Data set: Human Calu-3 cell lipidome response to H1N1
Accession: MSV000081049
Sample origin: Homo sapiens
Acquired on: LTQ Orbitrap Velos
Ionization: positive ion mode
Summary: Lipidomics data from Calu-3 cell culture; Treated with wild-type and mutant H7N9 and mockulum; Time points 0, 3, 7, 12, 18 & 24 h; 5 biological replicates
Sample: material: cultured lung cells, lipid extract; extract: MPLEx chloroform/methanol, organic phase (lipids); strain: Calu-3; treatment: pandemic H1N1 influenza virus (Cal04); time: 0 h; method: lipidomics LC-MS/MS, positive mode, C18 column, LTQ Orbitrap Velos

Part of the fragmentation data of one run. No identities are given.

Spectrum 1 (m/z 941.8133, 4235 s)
Vs over 70%:
923.418
S 30 to 70%:
657.628 / 685.689 / 882.008 / 898.057 / 924.268 / 925.069
M 10 to 30%:
284.859 / 504.525 / 509.683 / 513.284 / 534.643 / 547.126 / 547.769 / 550.768 / 551.801 / 573.551 / 613.594 / 630.699 / 633.834 / 637.877 / 639.699 / 641.762 / 645.588 / 659.677 / 671.767 / 684.646 / 686.917 / 700.887 / 732.818 / 767.544 / 856.605 / 868.112 / 883.117 / 900.715 / 911.448

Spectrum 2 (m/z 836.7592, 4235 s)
Vs over 70%:
537.479 / 563.494 / 577.510
S 30 to 70%:
549.479
M 10 to 30%:
95.084 / 97.100 / 109.100 / 123.115 / 184.071 / 265.248 / 565.510 / 591.524
W up to 10%:
111.115 / 121.100 / 125.131 / 135.115 / 137.130 / 149.130 / 151.146 / 165.161 / 207.207 / 211.203 / 221.225 / 225.217 / 237.216 / 239.233 / 247.238 / 299.253 / 313.269 / 327.287 / 339.285 / 509.448 / 523.461 / 535.464 / 551.493 / 605.526

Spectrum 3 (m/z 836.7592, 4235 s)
Vs over 70%:
537.476 / 563.643 / 577.569
S 30 to 70%:
565.543 / 591.659 / 819.763
M 10 to 30%:
549.605 / 777.476 / 818.956
W up to 10%:
184.113 / 269.029 / 328.288 / 456.264 / 491.512 / 506.582 / 531.429 / 535.908 / 538.987 / 544.584 / 552.760 / 578.379 / 580.744 / 605.555 / 609.336 / 619.616 / 636.226 / 653.692 / 699.480 / 712.873 / 749.888 / 750.956 / 778.431 / 791.125 / 793.789 / 801.630 / 817.961

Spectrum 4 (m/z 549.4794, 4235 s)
Vs over 70%:
549.480
M 10 to 30%:
95.084 / 109.100
W up to 10%:
93.069 / 97.063 / 97.100 / 99.079 / 107.084 / 111.079 / 111.115 / 121.100 / 123.115 / 125.094 / 125.131 / 135.115 / 137.130 / 139.110 / 149.130 / 151.146 / 153.125 / 163.146 / 165.162 / 177.161 / 193.192 / 211.202 / 219.207 / 221.223 / 237.218 / 239.233 / 247.238 / 265.249 / 313.269

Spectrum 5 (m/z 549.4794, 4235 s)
Vs over 70%:
313.276
S 30 to 70%:
237.173 / 239.185 / 265.200
M 10 to 30%:
135.063 / 211.135 / 219.192 / 285.243
W up to 10%:
121.110 / 123.148 / 125.154 / 137.133 / 139.168 / 149.074 / 151.184 / 153.130 / 163.143 / 165.156 / 173.105 / 191.156 / 221.184 / 238.249 / 247.224 / 257.280 / 275.285 / 293.244 / 295.200 / 311.353 / 321.346 / 475.537 / 493.590

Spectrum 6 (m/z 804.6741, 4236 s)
Vs over 70%:
183.958
M 10 to 30%:
786.666
W up to 10%:
185.045 / 330.367 / 456.665 / 547.595 / 550.242 / 552.020 / 576.656 / 591.366 / 622.018 / 662.630 / 663.510 / 676.393 / 744.558 / 745.436 / 747.009 / 761.804 / 787.625 / 799.082

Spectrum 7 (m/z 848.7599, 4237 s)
Vs over 70%:
549.479 / 575.495
S 30 to 70%:
551.495 / 577.510
M 10 to 30%:
95.084 / 97.100 / 109.100 / 121.099 / 135.115 / 239.233 / 265.249 / 313.268 / 603.523
W up to 10%:
93.069 / 107.084 / 111.079 / 111.115 / 123.115 / 125.130 / 137.130 / 149.130 / 151.145 / 163.147 / 165.161 / 184.073 / 215.035 / 219.207 / 237.218 / 247.238 / 263.232 / 311.255 / 335.780 / 339.284 / 523.465 / 547.463 / 774.660

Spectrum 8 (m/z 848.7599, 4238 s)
Vs over 70%:
549.525 / 575.537 / 577.523
S 30 to 70%:
551.520
M 10 to 30%:
603.675 / 831.819
W up to 10%:
313.304 / 523.575 / 547.553 / 579.625 / 605.646 / 789.623 / 813.781

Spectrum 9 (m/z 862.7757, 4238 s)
Vs over 70%:
563.495
S 30 to 70%:
603.525
M 10 to 30%:
95.084 / 109.100 / 265.249 / 575.495 / 577.510 / 589.510 / 591.526
W up to 10%:
93.069 / 97.100 / 107.084 / 111.115 / 121.100 / 123.115 / 125.131 / 135.115 / 137.131 / 149.130 / 151.146 / 163.146 / 165.162 / 184.071 / 219.207 / 225.218 / 237.217 / 247.238 / 251.233 / 327.284 / 339.284 / 535.465 / 549.480 / 565.508 / 606.611 / 617.541 / 634.636

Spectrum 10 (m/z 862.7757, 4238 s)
Vs over 70%:
563.569
S 30 to 70%:
535.641 / 589.640 / 591.629 / 603.653 / 844.756 / 845.952
M 10 to 30%:
437.306 / 537.456 / 575.756 / 617.715 / 620.809 / 623.687 / 785.741 / 821.252 / 830.074 / 847.989 / 854.648
W up to 10%:
197.037 / 310.113 / 325.372 / 382.355 / 518.868 / 549.496 / 565.702 / 582.852 / 584.639 / 594.277 / 653.484 / 661.511 / 767.797 / 775.477 / 802.813 / 803.740 / 825.917 / 860.181

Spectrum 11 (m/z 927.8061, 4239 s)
Vs over 70%:
628.529
S 30 to 70%:
95.084 / 109.100 / 121.100 / 135.115 / 604.529 / 627.525 / 630.545
M 10 to 30%:
93.069 / 97.100 / 107.084 / 111.115 / 123.115 / 133.099 / 137.131 / 149.130 / 163.146 / 247.239 / 265.249 / 289.249 / 339.285 / 340.287 / 600.498 / 601.511 / 602.514 / 603.526 / 629.542
W up to 10%:
96.088 / 105.069 / 147.115 / 161.130 / 177.161 / 184.071 / 263.233 / 266.253 / 290.253

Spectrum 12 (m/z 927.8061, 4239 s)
Vs over 70%:
910.682
S 30 to 70%:
628.638
M 10 to 30%:
579.599 / 604.637 / 630.677 / 868.757 / 869.703 / 905.022 / 909.226 / 926.286
W up to 10%:
405.399 / 520.465 / 546.752 / 561.548 / 574.586 / 578.459 / 591.612 / 599.768 / 601.722 / 603.809 / 605.993 / 627.773 / 645.630 / 656.648 / 671.829 / 689.389 / 731.510 / 744.828 / 746.705 / 853.910 / 868.143 / 889.117 / 893.815 / 906.887 / 911.378 / 921.379

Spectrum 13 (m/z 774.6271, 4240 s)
Vs over 70%:
183.994
W up to 10%:
184.986 / 390.260 / 492.502 / 500.689 / 504.466 / 510.507 / 522.525 / 615.532 / 633.615 / 714.466 / 716.215 / 731.614 / 743.464 / 756.822 / 758.005 / 766.033

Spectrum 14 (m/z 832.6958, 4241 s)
Vs over 70%:
575.678 / 576.626 / 814.838
S 30 to 70%:
184.109 / 550.503 / 578.468 / 604.606 / 815.939
M 10 to 30%:
552.596 / 558.251 / 577.489 / 579.504 / 581.458 / 603.689 / 606.766 / 636.363 / 648.771 / 696.932 / 719.427 / 771.637 / 788.795 / 796.399
W up to 10%:
185.111 / 185.894 / 265.300 / 281.088 / 314.307 / 354.973 / 370.066 / 453.414 / 520.452 / 549.605 / 605.261 / 667.501 / 745.471 / 794.557

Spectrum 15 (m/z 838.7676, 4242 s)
Vs over 70%:
564.499 / 565.501
S 30 to 70%:
95.084 / 109.100 / 538.483 / 539.486 / 578.514 / 579.516
M 10 to 30%:
97.100 / 111.115 / 123.115 / 135.115 / 184.071 / 239.233 / 240.237 / 524.470 / 525.467 / 537.480 / 550.479 / 551.489 / 552.499 / 553.500 / 563.492 / 566.514 / 567.519 / 577.507 / 592.528 / 593.532 / 655.608
W up to 10%:
96.088 / 110.103 / 121.099 / 137.130 / 146.980 / 266.252 / 779.592

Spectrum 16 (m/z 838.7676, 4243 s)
Vs over 70%:
564.573 / 565.528
S 30 to 70%:
538.532 / 539.522 / 551.502 / 552.568 / 578.541 / 579.540 / 821.742
M 10 to 30%:
524.511 / 525.505 / 537.552 / 550.531 / 553.515 / 563.514 / 566.555 / 567.552 / 577.513 / 592.572 / 593.561 / 779.612
W up to 10%:
509.499 / 510.522 / 523.509 / 536.513 / 549.656 / 580.499 / 591.619 / 594.434 / 606.468 / 607.669 / 778.651 / 791.536 / 803.847 / 820.750 / 822.509

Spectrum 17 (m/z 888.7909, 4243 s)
Vs over 70%:
590.514
S 30 to 70%:
589.510 / 604.529
M 10 to 30%:
95.084 / 97.100 / 109.100 / 121.100 / 135.115 / 184.071 / 265.249 / 576.498 / 603.526
W up to 10%:
93.069 / 107.084 / 110.103 / 111.115 / 123.115 / 136.118 / 137.131 / 149.130 / 163.145 / 233.222 / 247.238 / 251.233 / 252.238 / 266.252 / 311.231 / 339.284 / 340.288 / 575.495 / 591.524 / 592.530 / 601.512 / 602.515 / 617.541 / 618.545

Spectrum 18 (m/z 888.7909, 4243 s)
Vs over 70%:
561.702 / 871.797
S 30 to 70%:
537.659 / 551.625 / 563.673 / 577.722 / 590.584 / 647.597 / 872.859
M 10 to 30%:
311.299 / 313.294 / 337.370 / 436.426 / 443.497 / 463.446 / 465.538 / 503.548 / 555.629 / 565.764 / 579.645 / 589.702 / 591.599 / 603.100 / 603.722 / 604.692 / 607.659 / 609.663 / 618.759 / 630.054 / 639.621 / 665.905 / 685.765 / 737.827 / 805.689 / 807.835 / 830.012

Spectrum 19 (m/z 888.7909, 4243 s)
Vs over 70%:
589.510
S 30 to 70%:
603.526
M 10 to 30%:
95.084 / 109.100 / 121.099 / 135.115 / 184.070 / 265.249 / 575.495
W up to 10%:
93.069 / 97.100 / 107.084 / 111.079 / 111.115 / 123.115 / 137.131 / 139.110 / 149.130 / 151.146 / 153.126 / 163.146 / 165.161 / 177.162 / 233.223 / 237.218 / 247.238 / 251.233 / 263.232 / 279.265 / 325.270 / 339.284 / 591.524 / 601.510 / 617.541

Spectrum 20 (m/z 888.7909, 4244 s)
Vs over 70%:
888.799
M 10 to 30%:
589.669 / 603.633 / 830.969 / 850.009 / 871.787
W up to 10%:
213.191 / 264.199 / 353.292 / 378.432 / 396.433 / 453.303 / 483.192 / 517.394 / 519.498 / 574.656 / 580.510 / 590.520 / 617.587 / 631.732 / 634.722 / 635.538 / 645.736 / 647.681 / 650.890 / 658.543 / 664.904 / 677.211 / 771.567 / 810.103 / 825.063 / 846.511 / 852.005 / 859.906 / 870.835 / 873.133

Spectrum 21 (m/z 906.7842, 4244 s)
Vs over 70%:
184.071
M 10 to 30%:
185.074
W up to 10%:
95.084 / 104.106 / 109.100 / 124.998 / 313.247 / 577.511 / 578.512 / 579.522 / 599.495 / 600.491 / 601.504 / 602.512 / 603.517 / 604.530 / 605.534 / 623.488 / 624.494 / 625.499 / 626.511 / 627.516 / 628.526 / 629.541 / 650.511 / 651.516

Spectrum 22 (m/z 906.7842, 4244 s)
Vs over 70%:
624.584
S 30 to 70%:
623.582 / 625.498 / 626.592
M 10 to 30%:
599.594 / 600.605 / 627.554 / 650.641 / 651.584 / 890.841
W up to 10%:
184.070 / 546.522 / 561.621 / 562.744 / 573.490 / 596.512 / 597.628 / 598.537 / 601.500 / 602.471 / 603.632 / 604.553 / 610.716 / 622.743 / 628.344 / 649.666 / 652.565 / 653.657 / 848.907 / 890.013

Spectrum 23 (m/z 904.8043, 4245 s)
Vs over 70%:
623.527
S 30 to 70%:
599.526 / 604.582 / 605.553 / 625.555 / 649.537 / 887.844
M 10 to 30%:
579.625 / 603.548 / 621.536 / 630.647 / 631.556 / 845.597 / 887.135
W up to 10%:
183.967 / 571.567 / 573.586 / 575.559 / 576.616 / 577.605 / 578.647 / 580.628 / 595.584 / 597.579 / 601.517 / 602.601 / 606.605 / 607.700 / 627.565 / 629.555 / 632.577 / 647.569 / 651.599 / 846.619 / 869.984 / 886.201

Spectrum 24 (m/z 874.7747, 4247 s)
Vs over 70%:
575.518 / 577.547 / 601.540 / 857.768
S 30 to 70%:
603.627
M 10 to 30%:
549.503 / 551.602 / 573.555 / 839.874
W up to 10%:
261.288 / 263.224 / 289.186 / 313.180 / 339.400 / 523.550 / 547.560 / 576.602 / 578.682 / 579.586 / 604.537 / 605.624 / 619.642 / 629.676 / 631.413 / 856.588

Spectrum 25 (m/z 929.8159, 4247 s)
Vs over 70%:
629.533 / 630.540
S 30 to 70%:
95.084 / 109.100 / 121.099 / 135.115 / 184.071 / 265.249 / 604.528 / 605.532 / 606.536 / 628.529
M 10 to 30%:
93.069 / 96.087 / 97.100 / 107.084 / 110.103 / 111.116 / 122.103 / 123.115 / 136.119 / 137.131 / 149.130 / 163.146 / 266.251 / 290.252 / 339.284 / 340.287 / 579.522 / 601.506 / 602.511 / 603.523 / 631.553 / 632.553 / 645.475 / 673.503

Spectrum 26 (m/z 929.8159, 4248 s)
Vs over 70%:
912.818
M 10 to 30%:
601.643 / 603.648 / 604.691 / 628.713 / 629.619 / 630.680 / 645.583 / 673.508
W up to 10%:
351.275 / 353.385 / 549.613 / 578.559 / 579.498 / 580.743 / 599.656 / 600.599 / 602.646 / 605.554 / 606.728 / 623.602 / 627.631 / 631.777 / 632.642 / 646.568 / 647.632 / 648.754 / 651.797 / 655.670 / 656.688 / 674.598 / 869.511 / 870.753 / 871.653 / 894.941 / 911.216

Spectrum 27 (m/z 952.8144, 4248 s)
Vs over 70%:
653.540
S 30 to 70%:
95.084 / 109.100 / 121.100 / 135.115 / 265.249 / 603.526 / 606.544 / 607.548
M 10 to 30%:
91.053 / 93.069 / 97.100 / 105.069 / 107.084 / 111.115 / 119.084 / 123.115 / 131.084 / 133.099 / 137.130 / 145.099 / 147.115 / 149.131 / 159.115 / 161.130 / 163.146 / 203.177 / 247.239 / 306.004 / 315.264 / 339.285 / 605.538 / 627.526 / 629.543 / 655.558
W up to 10%:
625.505

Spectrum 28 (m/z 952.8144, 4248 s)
Vs over 70%:
935.858
S 30 to 70%:
606.608 / 653.613
M 10 to 30%:
603.636 / 605.564 / 607.614
W up to 10%:
315.305 / 339.312 / 464.289 / 492.470 / 545.616 / 548.534 / 574.558 / 575.676 / 601.596 / 604.656 / 625.633 / 627.590 / 629.653 / 631.641 / 647.693 / 650.644 / 651.652 / 652.614 / 655.649 / 671.691 / 679.660 / 681.786 / 695.918 / 892.732 / 893.896 / 895.924 / 896.870 / 917.887 / 934.246 / 935.015

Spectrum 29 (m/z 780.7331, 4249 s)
Vs over 70%:
763.248 / 779.185
S 30 to 70%:
387.260 / 392.864 / 415.771 / 752.965 / 770.197
M 10 to 30%:
183.997 / 483.294 / 493.545 / 495.473 / 497.728 / 513.142 / 521.329 / 535.656 / 600.705 / 648.339 / 656.910 / 669.002 / 696.933 / 698.629 / 710.595 / 722.331 / 723.369 / 723.994 / 737.376 / 740.396

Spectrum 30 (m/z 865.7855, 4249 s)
Vs over 70%:
95.084 / 313.248
S 30 to 70%:
97.100 / 109.100 / 121.099 / 135.115 / 289.249
M 10 to 30%:
93.069 / 96.088 / 98.103 / 107.084 / 110.103 / 111.115 / 122.103 / 123.115 / 131.084 / 136.118 / 137.130 / 145.099 / 149.130 / 159.114 / 173.130 / 201.161 / 215.176 / 261.218 / 295.237 / 564.498 / 565.502 / 566.505 / 579.519 / 591.516
W up to 10%:
117.068 / 119.084 / 133.099 / 161.130 / 187.145

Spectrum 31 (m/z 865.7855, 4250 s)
Vs over 70%:
535.564 / 565.583 / 566.582
S 30 to 70%:
564.579 / 578.574 / 579.605 / 580.587 / 591.558 / 592.587 / 611.596 / 848.923
M 10 to 30%:
313.297 / 551.618 / 563.560 / 577.581 / 590.566 / 593.522 / 594.630 / 605.629 / 606.660 / 623.522 / 625.610 / 637.657 / 806.702 / 847.881
W up to 10%:
369.340 / 549.638 / 550.615 / 552.576 / 553.601 / 583.552 / 589.634 / 597.508 / 604.658 / 619.697 / 620.664

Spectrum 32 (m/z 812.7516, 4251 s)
Vs over 70%:
499.461 / 794.859
S 30 to 70%:
510.384 / 537.561 / 560.529 / 565.535 / 630.740 / 631.839 / 664.841 / 803.939
M 10 to 30%:
207.948 / 416.502 / 430.348 / 474.481 / 475.327 / 488.349 / 500.922 / 511.511 / 514.240 / 516.362 / 531.056 / 547.415 / 552.545 / 553.538 / 581.920 / 585.602 / 611.521 / 624.363 / 632.665 / 650.764 / 653.375 / 780.704 / 782.462 / 791.434 / 808.612 / 810.866

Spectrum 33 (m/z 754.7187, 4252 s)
Vs over 70%:
737.680
S 30 to 70%:
495.426 / 537.678 / 695.559 / 697.005 / 736.651
M 10 to 30%:
363.402 / 364.387 / 392.413 / 613.641 / 644.388 / 738.658
W up to 10%:
351.350 / 362.682 / 365.418 / 394.330 / 417.401 / 427.373 / 453.329 / 467.528 / 483.500 / 529.786 / 531.782 / 550.297 / 551.713 / 568.602 / 598.285 / 624.436 / 640.614 / 709.768 / 712.908 / 714.982 / 719.093 / 719.777 / 729.871 / 746.557

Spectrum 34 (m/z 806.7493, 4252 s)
Vs over 70%:
788.783
S 30 to 70%:
787.969
M 10 to 30%:
278.346 / 521.386 / 525.485 / 544.637 / 554.140 / 571.223 / 578.530 / 623.905 / 740.223 / 770.845 / 791.847 / 796.346
W up to 10%:
184.043 / 253.074 / 496.603

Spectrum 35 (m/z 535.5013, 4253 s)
Vs over 70%:
97.100
S 30 to 70%:
95.084 / 111.115
M 10 to 30%:
109.100 / 121.100 / 123.115 / 135.115 / 535.507
W up to 10%:
93.068 / 107.084 / 125.131 / 137.131 / 149.130 / 151.146 / 163.144 / 167.824 / 211.202 / 219.206 / 237.218 / 259.022 / 269.242 / 295.253 / 386.418 / 461.110

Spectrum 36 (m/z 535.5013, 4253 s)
Vs over 70%:
307.278
S 30 to 70%:
289.353 / 517.448
M 10 to 30%:
121.103 / 123.131 / 135.121 / 149.152 / 163.138 / 193.168 / 219.204 / 229.197 / 237.212 / 263.315 / 269.337 / 461.410 / 518.272
W up to 10%:
127.164 / 137.162 / 139.118 / 165.159 / 169.133 / 177.082 / 191.165 / 206.951 / 279.329 / 295.298 / 335.093 / 341.417 / 401.254 / 407.489 / 471.871 / 479.708 / 480.346 / 488.412 / 493.295 / 507.440

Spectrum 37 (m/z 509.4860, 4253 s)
Vs over 70%:
509.486
S 30 to 70%:
95.084 / 97.100 / 109.100 / 211.202 / 450.971
M 10 to 30%:
99.116 / 111.115 / 123.115 / 229.214 / 269.243
W up to 10%:
106.098 / 113.131 / 122.049 / 125.131 / 128.144 / 137.131 / 193.193 / 206.957 / 255.099 / 273.973 / 315.000 / 348.864 / 480.367

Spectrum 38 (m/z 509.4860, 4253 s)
Vs over 70%:
281.242
S 30 to 70%:
225.214 / 269.225 / 451.094 / 491.111
M 10 to 30%:
99.121 / 113.094 / 123.049 / 127.093 / 137.136 / 141.040 / 155.182 / 169.103 / 193.167 / 211.102 / 263.312
W up to 10%:
111.139 / 151.041 / 207.098 / 208.042 / 227.156 / 229.181 / 231.216 / 253.171 / 267.322 / 277.024 / 308.337 / 309.361 / 314.748 / 327.128 / 346.839 / 385.255 / 445.848 / 449.204 / 453.122 / 465.212

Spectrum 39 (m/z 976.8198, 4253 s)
Vs over 70%:
95.084
S 30 to 70%:
91.053 / 93.069 / 97.100 / 105.068 / 107.084 / 109.100 / 117.068 / 119.084 / 121.099 / 131.084 / 133.099 / 135.115
M 10 to 30%:
111.115 / 123.115 / 129.068 / 143.083 / 145.099 / 147.115 / 149.130 / 157.099 / 159.114 / 161.130 / 171.114 / 173.131 / 175.146 / 185.130 / 201.160 / 203.177 / 265.249 / 293.280 / 631.556
W up to 10%:
141.068 / 163.145 / 169.098 / 199.145

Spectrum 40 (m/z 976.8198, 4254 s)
Vs over 70%:
631.664
S 30 to 70%:
959.838
M 10 to 30%:
649.558 / 677.615
W up to 10%:
293.275 / 311.281 / 339.373 / 341.270 / 367.432 / 627.679 / 629.673 / 632.551 / 651.529 / 653.757 / 655.635 / 657.750 / 675.685 / 941.941 / 958.155
